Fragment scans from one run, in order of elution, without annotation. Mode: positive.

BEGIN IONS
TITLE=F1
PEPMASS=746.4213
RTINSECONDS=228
94.0711 10
99.0422 13
137.0958 10
159.0830 10
172.0900 10
187.0885 12
211.1445 17
233.0791 19
310.2083 19
313.1512 11
340.9518 11
365.1323 21
369.1121 11
373.2051 10
411.2861 10
425.2348 11
433.1240 14
435.1486 10
456.9577 14
524.3208 22
524.4889 10
525.3099 23
528.3444 17
529.3386 13
563.1166 12
649.4180 11
701.7175 11
746.4235 100
END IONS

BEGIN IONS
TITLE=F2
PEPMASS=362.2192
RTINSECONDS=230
105.0339 90
106.0387 11
136.9218 4
163.0737 100
164.0755 8
165.0820 4
167.0683 4
181.0504 5
213.1099 5
215.0213 9
216.0255 6
220.0227 5
225.0419 6
228.0833 5
239.0454 4
303.0564 4
315.1056 4
360.2538 6
362.2165 4
END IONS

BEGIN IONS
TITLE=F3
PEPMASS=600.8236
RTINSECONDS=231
167.0696 22
181.0531 27
205.0830 100
219.1000 23
223.1006 28
226.1178 21
255.0910 45
265.1059 62
266.1074 21
285.1650 29
298.1909 19
330.1088 20
337.1070 35
365.1364 29
366.1447 26
371.1502 25
382.2110 27
401.1563 50
402.1543 23
430.7338 41
431.2406 21
444.2580 25
472.2476 25
517.1870 21
535.2922 37
569.3061 25
572.5137 19
592.3142 18
END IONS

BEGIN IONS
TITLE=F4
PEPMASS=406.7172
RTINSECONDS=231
102.0694 20
105.0313 23
109.0641 21
133.0863 29
135.0396 21
145.0177 24
155.1006 25
159.0714 20
164.0458 20
196.0510 22
204.0827 20
207.1003 20
215.0207 30
233.0719 48
236.0133 22
236.0837 32
246.0617 23
251.0642 20
258.1161 21
263.9980 23
279.0668 22
301.1266 22
317.0875 22
340.1719 22
346.2161 21
381.1867 36
405.1147 20
406.7209 100
END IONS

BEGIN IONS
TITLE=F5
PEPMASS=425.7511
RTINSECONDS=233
87.0448 17
89.0577 62
113.0624 15
121.0627 14
133.0846 100
133.1279 14
134.0876 18
144.0738 14
164.0406 14
177.1124 74
180.9871 15
195.0992 24
203.0508 17
209.0901 23
225.1474 23
232.0705 21
281.0944 18
282.0555 14
283.1772 21
293.0694 19
296.1060 15
297.1129 20
303.1095 14
331.1755 18
341.0983 13
349.1931 14
357.1285 15
403.1998 19
END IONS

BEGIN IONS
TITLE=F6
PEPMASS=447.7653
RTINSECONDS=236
89.0583 24
102.0696 13
133.0859 100
134.0880 13
177.1123 55
182.0526 12
184.1058 13
210.1100 12
211.0941 18
219.1033 14
222.0371 15
233.0798 22
243.0831 13
249.1179 13
259.0900 15
261.1049 12
262.9093 12
263.0898 29
265.1585 12
267.0520 17
269.1182 17
287.1451 15
340.0143 15
359.0201 16
397.1697 14
415.1657 30
415.1971 13
425.7328 21
END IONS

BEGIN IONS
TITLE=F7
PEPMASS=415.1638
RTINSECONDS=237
153.0202 4
171.0338 6
189.0424 6
207.0566 4
209.0495 21
227.0580 53
228.0600 6
245.0688 100
246.0750 8
263.0800 61
264.0833 5
281.0894 8
END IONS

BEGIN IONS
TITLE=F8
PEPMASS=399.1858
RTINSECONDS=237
173.0648 4
191.0770 12
193.0700 24
211.0883 62
212.0923 4
213.0815 4
217.0881 4
229.0917 100
230.0929 27
231.0889 9
245.0681 5
247.1011 93
248.1031 18
249.1000 10
263.0777 5
381.1733 11
383.1734 5
399.1848 24
END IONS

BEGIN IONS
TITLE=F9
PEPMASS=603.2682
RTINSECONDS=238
227.0581 17
245.0684 30
263.0795 73
264.0827 6
281.0906 8
415.1635 100
416.1662 23
417.1671 5
433.1738 6
END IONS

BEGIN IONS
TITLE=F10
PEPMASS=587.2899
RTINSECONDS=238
229.0882 5
247.0999 14
248.1029 4
249.1024 5
263.0798 6
381.1738 9
382.1773 5
399.1853 100
400.1884 37
401.1853 20
415.1647 6
END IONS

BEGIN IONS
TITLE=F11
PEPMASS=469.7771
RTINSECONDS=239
80.0551 26
102.0684 18
124.0807 30
131.0717 19
133.0853 100
134.0879 28
146.0918 39
166.0929 36
170.0687 20
177.1110 65
179.1072 19
195.1121 18
221.1339 56
239.1441 20
243.1572 22
245.0625 39
259.0927 18
261.1053 20
281.0999 18
283.0214 19
283.1743 48
289.1251 27
301.1095 23
313.0162 18
349.1005 21
375.1460 22
435.2216 21
467.2726 20
END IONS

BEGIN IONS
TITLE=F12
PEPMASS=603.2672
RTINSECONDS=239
163.0752 6
181.0511 8
185.1198 5
193.1192 8
195.1145 6
227.0564 21
245.0732 35
246.0697 9
247.1018 5
254.1155 5
263.0814 81
264.0864 9
281.0885 7
288.1027 5
291.1146 14
337.1052 19
338.1119 6
345.0490 5
365.1324 16
366.1371 8
415.1640 100
415.3909 6
416.1641 18
417.1684 10
433.1647 14
435.1963 6
516.0201 5
551.0101 5
END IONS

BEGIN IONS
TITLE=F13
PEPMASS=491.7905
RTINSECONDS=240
87.0462 16
89.0616 34
115.0745 17
117.0940 19
133.0848 100
135.0998 18
144.0816 21
146.0925 15
155.0975 18
166.0879 17
177.1104 55
178.1121 16
181.0444 15
188.1053 17
200.1271 20
210.1114 32
221.1384 48
233.0780 16
259.0852 20
265.1631 26
283.1726 25
300.1347 21
331.2269 16
341.1441 18
345.1801 15
399.1919 24
435.1467 16
489.2985 28
END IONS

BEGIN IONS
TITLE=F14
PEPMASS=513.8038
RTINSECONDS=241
89.0569 41
89.0780 30
102.0697 30
107.0528 26
133.0853 100
149.0585 26
166.0895 81
173.0772 43
177.1120 56
201.0695 26
202.0592 32
262.1170 26
263.0764 26
267.1227 70
267.1586 44
268.1243 30
273.1086 28
283.1740 30
285.1163 32
304.1324 31
314.1468 29
319.1229 30
322.0792 27
337.1022 50
343.0404 31
398.2542 31
455.1917 27
503.7327 27
END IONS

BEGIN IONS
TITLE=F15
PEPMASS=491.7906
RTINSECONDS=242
87.0451 15
89.0592 47
90.0634 10
131.0736 14
133.0873 100
135.1067 11
144.0738 15
166.0889 34
177.1104 62
189.1019 13
191.1065 10
221.1378 13
233.0733 17
237.1026 10
251.1293 14
251.1633 9
281.1307 11
282.1361 12
295.1449 9
297.9928 9
319.1003 13
337.0989 13
418.0988 10
449.0355 10
459.4443 10
462.2700 11
476.6759 13
477.1954 11
END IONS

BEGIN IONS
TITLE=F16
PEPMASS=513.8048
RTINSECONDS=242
80.0563 16
89.0588 21
122.0655 13
131.0678 20
133.0848 100
166.0910 11
177.1098 63
188.1087 17
203.0652 12
221.1384 33
233.0778 74
239.1528 12
267.1564 18
297.1143 12
298.1656 14
305.0981 12
305.1377 29
306.1133 15
312.1474 11
325.0955 12
346.9974 14
349.1013 13
384.1024 12
388.1063 13
429.2003 12
448.5345 13
504.7806 12
511.1490 18
END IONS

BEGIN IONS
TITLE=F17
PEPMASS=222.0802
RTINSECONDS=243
77.0386 5
85.0126 6
105.0333 95
120.0334 5
121.0330 7
147.0502 9
148.0485 5
149.0585 31
163.0228 17
164.0254 4
165.0212 6
165.0574 4
173.0183 6
181.0336 58
182.0375 6
189.0398 5
199.0440 100
200.0460 31
201.0431 29
207.0571 7
END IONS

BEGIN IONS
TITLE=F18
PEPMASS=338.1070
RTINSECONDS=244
105.0334 67
106.0379 20
145.0171 12
149.0589 14
150.0648 5
160.9921 29
163.0271 17
164.9816 5
179.0015 28
180.0039 12
181.0383 15
182.9931 9
197.0103 47
198.0164 10
199.0437 13
207.0494 10
215.0210 100
216.0253 34
217.0212 10
219.0171 7
225.0620 18
233.0323 21
234.0326 5
249.0438 10
267.0513 19
268.0547 10
285.0626 22
286.0655 15
END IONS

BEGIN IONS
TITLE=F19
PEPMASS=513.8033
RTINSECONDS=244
89.0603 22
133.0862 37
177.1130 39
181.0446 8
188.0997 7
193.0508 9
221.1339 9
230.0682 18
233.0755 100
234.0772 26
235.0911 7
239.1512 13
247.0882 9
262.1192 6
265.0144 10
283.0247 7
283.1750 9
285.0590 8
287.1474 7
300.9879 10
302.9903 6
305.1389 22
307.1015 7
307.1488 8
391.1927 6
441.2610 8
511.1388 14
512.1395 7
END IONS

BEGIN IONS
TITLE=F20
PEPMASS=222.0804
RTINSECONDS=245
101.0249 6
105.0337 72
106.0352 5
123.0299 5
147.0501 7
149.0582 27
163.0233 10
164.0235 5
165.0600 7
181.0339 34
182.0350 5
183.0297 8
199.0436 100
200.0455 19
201.0431 24
207.0503 13
END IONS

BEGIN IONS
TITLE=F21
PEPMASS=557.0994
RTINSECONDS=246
133.0836 5
149.0611 6
215.0219 11
233.0733 6
249.0410 14
250.0415 7
267.0542 16
268.0558 4
285.0615 48
286.0675 9
327.0175 5
347.0081 53
348.0144 5
365.0212 100
366.0217 19
367.0199 7
END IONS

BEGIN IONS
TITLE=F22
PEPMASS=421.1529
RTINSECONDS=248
105.0332 41
106.0386 5
149.0589 100
150.0628 6
211.0636 7
211.0945 7
215.0254 5
229.0724 14
247.0840 29
END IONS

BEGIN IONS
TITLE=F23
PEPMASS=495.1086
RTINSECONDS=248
151.0380 42
153.0635 10
160.9894 15
179.0004 25
181.0475 15
185.0823 12
197.0103 33
215.0219 100
230.0703 14
233.0284 8
234.0855 6
235.0593 7
245.0399 6
249.0416 33
267.0524 62
268.0514 13
269.1027 5
280.1487 5
285.0204 14
285.0611 75
286.0623 12
297.1467 16
303.0286 31
303.0743 9
305.0300 7
326.0121 7
356.0688 5
459.1182 8
END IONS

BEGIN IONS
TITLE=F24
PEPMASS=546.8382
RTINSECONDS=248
233.0776 10
337.1032 100
338.1060 16
END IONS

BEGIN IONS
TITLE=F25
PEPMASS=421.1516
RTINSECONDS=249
105.0334 39
149.0591 100
150.0656 8
211.0619 12
215.0220 13
217.0776 5
229.0742 27
231.1057 7
233.0774 5
247.0842 48
248.0897 8
421.1483 6
END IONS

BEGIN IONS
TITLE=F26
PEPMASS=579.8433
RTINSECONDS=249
89.0607 13
133.0852 100
134.0895 15
166.0906 20
175.0971 20
177.1114 100
188.1005 19
221.1434 33
232.1267 19
233.0785 30
239.1457 20
267.1614 12
283.1743 21
309.1923 13
327.1970 33
337.0995 34
365.1380 45
366.1390 94
367.1440 43
367.2044 41
368.2040 20
368.9884 19
369.1501 24
369.2053 19
387.0005 37
391.2003 16
421.1612 15
579.8419 15
END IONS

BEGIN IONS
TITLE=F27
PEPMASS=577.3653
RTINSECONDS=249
133.0852 12
177.1107 7
233.0755 9
365.1354 100
366.1384 27
367.1397 5
END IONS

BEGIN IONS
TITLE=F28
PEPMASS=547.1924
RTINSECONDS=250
233.0763 17
337.1033 100
338.1053 18
END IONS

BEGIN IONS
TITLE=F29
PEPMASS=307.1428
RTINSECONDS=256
155.0355 17
172.9450 5
173.0490 12
191.0582 28
192.0614 4
209.0681 100
210.0776 5
215.0253 4
227.0869 6
305.1543 5
END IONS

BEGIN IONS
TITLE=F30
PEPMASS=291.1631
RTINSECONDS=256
79.0533 4
91.0548 4
95.0678 4
115.9995 5
136.9210 6
141.9717 5
167.0638 4
175.0823 27
176.0797 8
193.0918 100
194.0926 19
195.0891 20
209.0664 26
213.0905 4
255.1451 6
257.1387 6
273.1594 11
274.1547 7
END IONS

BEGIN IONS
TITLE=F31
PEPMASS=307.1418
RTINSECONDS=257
155.0355 7
173.0482 20
191.0581 37
192.0608 4
209.0681 100
210.0817 5
227.0801 11
232.0846 6
END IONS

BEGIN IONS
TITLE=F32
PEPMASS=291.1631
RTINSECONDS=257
91.0519 5
95.0891 6
98.0200 4
103.0540 8
107.0858 5
109.0663 6
111.0447 5
157.0714 7
160.9910 7
168.9651 4
173.0491 11
175.0792 37
176.0796 10
177.0786 4
191.0540 8
193.0905 100
194.0921 19
195.0912 10
197.0875 4
209.0698 35
215.1290 4
216.0239 4
231.1095 11
255.1372 10
273.1560 9
END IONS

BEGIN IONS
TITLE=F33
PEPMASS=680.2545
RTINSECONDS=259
337.1024 61
338.1070 10
365.1347 100
366.1374 18
END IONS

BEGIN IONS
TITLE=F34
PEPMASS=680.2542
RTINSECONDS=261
337.1033 36
338.1056 9
365.1343 100
366.1375 26
END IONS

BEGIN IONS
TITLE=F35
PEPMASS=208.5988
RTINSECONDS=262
91.0528 15
105.0327 100
105.0715 12
107.0484 56
109.0630 9
109.1018 21
122.0739 10
122.1132 6
123.0774 16
126.0047 6
131.0343 6
133.0276 5
133.0995 16
135.1133 7
136.9300 5
149.0614 16
151.1105 22
163.0227 13
165.0453 6
169.0663 5
179.0433 6
180.0587 5
182.0423 5
183.0468 12
185.0468 6
191.0606 10
199.0427 12
205.0496 15
END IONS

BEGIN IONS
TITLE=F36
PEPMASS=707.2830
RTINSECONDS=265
91.0630 5
97.0617 7
97.1058 4
101.0596 5
105.0731 4
107.0865 5
129.0701 6
131.0867 10
159.0783 4
164.9175 4
205.1367 4
209.1522 4
233.0820 5
247.1305 7
248.1311 6
264.1780 5
265.1378 7
337.1004 12
349.1537 6
361.2011 5
365.1322 100
365.1922 7
366.1428 26
401.2328 6
405.1294 5
439.0090 4
526.9207 5
535.3122 5
END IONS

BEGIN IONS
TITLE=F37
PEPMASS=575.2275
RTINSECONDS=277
133.0846 4
219.0536 4
233.0752 10
261.1060 13
265.1419 6
337.1029 12
351.1400 4
365.1330 100
366.1344 24
367.1384 7
449.1104 4
END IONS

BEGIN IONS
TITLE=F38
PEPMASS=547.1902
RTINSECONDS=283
233.0771 11
337.1023 100
338.1054 33
END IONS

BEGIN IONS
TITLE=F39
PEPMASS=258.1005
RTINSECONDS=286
105.0333 100
106.0359 11
123.0829 5
130.9995 4
163.0719 32
164.0766 15
179.0239 4
212.9241 4
215.0234 6
240.0364 4
END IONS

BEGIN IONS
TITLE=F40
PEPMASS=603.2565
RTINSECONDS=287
261.1081 20
262.1001 4
365.1361 100
366.1395 32
367.1362 4
END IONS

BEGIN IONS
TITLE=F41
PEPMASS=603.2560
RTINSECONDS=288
261.1079 23
365.1339 100
366.1371 14
END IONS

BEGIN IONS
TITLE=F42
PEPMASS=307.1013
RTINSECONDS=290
105.0330 60
121.0306 8
135.0521 7
145.0168 11
163.0247 14
164.0184 8
165.0168 6
173.0221 16
181.0065 7
181.0333 36
183.0241 8
184.0091 7
199.0441 100
200.0525 12
201.0400 20
209.0924 7
215.0220 21
221.0689 10
222.0766 10
239.0747 18
240.0768 19
241.0659 7
250.0952 7
251.0530 9
253.0580 7
285.1062 8
296.0950 7
305.1589 6
END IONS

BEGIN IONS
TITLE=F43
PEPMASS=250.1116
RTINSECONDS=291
97.0132 7
105.0344 69
106.0355 6
115.0520 6
135.0495 26
137.0429 9
153.0505 7
163.0733 19
175.0773 9
179.0047 11
181.0324 17
182.0442 6
193.0879 7
199.0453 100
200.0459 46
201.0448 20
202.0143 5
203.0622 11
204.0568 10
204.1346 6
215.0235 7
221.0645 59
222.0716 10
225.0879 6
237.0598 11
239.0751 98
240.0767 27
241.0737 37
END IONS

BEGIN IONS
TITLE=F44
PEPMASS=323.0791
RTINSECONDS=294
105.0320 13
127.0052 8
135.1140 8
149.0584 17
160.9937 23
161.0953 7
163.1570 8
165.9961 9
167.0229 11
173.0766 9
178.9991 47
181.0491 7
197.0107 47
198.0199 7
199.1243 8
202.0133 10
214.8770 7
215.0219 100
215.1742 7
216.0243 15
217.0266 8
233.0285 26
234.9596 8
237.0438 11
247.0925 8
249.0372 9
309.0635 9
321.1739 8
END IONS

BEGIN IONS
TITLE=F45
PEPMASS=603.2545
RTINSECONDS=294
261.1090 27
262.1109 5
365.1332 100
366.1388 16
END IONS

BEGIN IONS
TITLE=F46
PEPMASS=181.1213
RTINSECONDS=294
77.0445 9
80.0245 8
91.0593 8
100.0275 5
105.0324 100
110.9747 5
112.9912 18
116.9822 7
121.0648 7
124.9967 8
128.9854 5
130.9996 17
133.0319 7
135.0312 9
137.0060 8
138.0463 7
149.0111 33
150.9876 5
151.0256 8
157.0014 8
END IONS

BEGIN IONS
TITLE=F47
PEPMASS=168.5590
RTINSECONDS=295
79.0555 9
96.9963 10
105.0326 100
105.0654 6
106.0329 11
109.0638 7
112.9898 22
115.0246 7
117.0392 7
130.9992 15
141.0506 6
149.0101 13
151.0315 12
166.0128 6
167.0255 18
END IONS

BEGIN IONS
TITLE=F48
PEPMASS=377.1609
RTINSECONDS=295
105.0334 20
160.9893 8
179.0000 14
191.0576 11
197.0102 20
197.0821 30
206.0871 9
209.0671 13
215.0223 42
216.0270 5
233.0313 5
255.0532 5
258.0998 100
259.1008 5
277.0739 21
295.0838 50
296.0868 6
313.0949 30
319.0477 6
END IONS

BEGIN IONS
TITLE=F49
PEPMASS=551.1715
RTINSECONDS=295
105.0316 6
160.9893 17
163.0736 11
178.9999 10
197.0112 45
215.0219 90
216.0237 8
233.0315 11
237.0410 6
255.0507 8
261.1097 11
277.0748 23
278.0783 6
295.0845 85
296.0908 15
311.1615 6
313.0507 27
313.0953 96
314.0991 25
315.0445 9
323.0804 6
331.0591 100
332.0604 15
333.0629 18
399.1081 10
409.1483 7
417.1153 7
516.1940 7
END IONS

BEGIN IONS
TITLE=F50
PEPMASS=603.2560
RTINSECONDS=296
261.1083 33
262.1108 6
365.1349 100
366.1384 18
387.2032 6
END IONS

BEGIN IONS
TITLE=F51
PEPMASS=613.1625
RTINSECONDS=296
181.0527 5
215.0246 9
253.0076 11
261.1089 8
262.1092 4
271.0117 5
273.0107 4
289.0223 6
294.9784 6
295.0845 13
313.0967 11
329.0843 8
375.0445 47
375.2094 8
376.0370 4
377.0443 8
377.1875 4
387.2036 9
388.2086 5
391.1937 4
393.0522 100
394.0537 16
395.0457 12
567.1952 8
END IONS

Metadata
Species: Homo sapiens
Mass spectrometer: maXis
Study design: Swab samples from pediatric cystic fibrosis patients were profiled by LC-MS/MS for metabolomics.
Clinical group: pediatric cystic fibrosis
Method: maXis LC-MS/MS
Dataset: Pediatric CF samples
Keywords: Cystic fibrosis, pediatric
MassIVE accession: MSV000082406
